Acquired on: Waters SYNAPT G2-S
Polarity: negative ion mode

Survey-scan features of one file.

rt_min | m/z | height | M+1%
3.63 | 239.128 | 4.5e3 | -
3.63 | 388.205 | 4.4e3 | -
3.63 | 210.077 | 4.3e3 | -
3.63 | 137.024 | 7.2e2 | -
3.63 | 449.202 | 5.3e2 | -
3.63 | 252.085 | 4.4e2 | -
3.63 | 314.055 | 2.9e2 | -
3.63 | 219.999 | 2.8e2 | -
3.65 | 184.097 | 3.7e3 | 11
3.65 | 240.124 | 2.7e3 | -
3.65 | 345.155 | 1.6e3 | -
3.65 | 198.113 | 1.2e3 | -
3.65 | 171.138 | 9.2e2 | -
3.65 | 457.163 | 8.8e2 | -
3.65 | 348.148 | 8.0e2 | -
3.65 | 422.149 | 7.6e2 | -
3.65 | 199.098 | 5.6e2 | -
3.65 | 211.061 | 5.4e2 | -
3.65 | 162.023 | 4.3e2 | -
3.65 | 139.039 | 3.5e2 | -
3.65 | 518.167 | 2.9e2 | -
3.65 | 445.209 | 2.5e2 | -
3.67 | 273.076 | 2.1e3 | -
3.67 | 284.111 | 1.5e3 | -
3.67 | 227.165 | 8.2e2 | -
3.67 | 107.050 | 3.7e2 | -
3.67 | 183.101 | 2.8e2 | -
3.67 | 501.070 | 2.2e2 | -
3.67 | 547.014 | 2.2e2 | -
3.70 | 175.097 | 3.1e3 | -
3.70 | 563.175 | 6.0e2 | -
3.70 | 459.059 | 4.4e2 | -
3.70 | 385.149 | 3.4e2 | -
3.71 | 218.996 | 2.8e3 | -
3.71 | 665.281 | 2.3e3 | -
3.71 | 644.173 | 2.1e3 | -
3.71 | 399.165 | 1.6e3 | -
3.71 | 445.104 | 1.1e3 | -
3.71 | 435.221 | 8.3e2 | -
3.71 | 267.123 | 7.4e2 | -
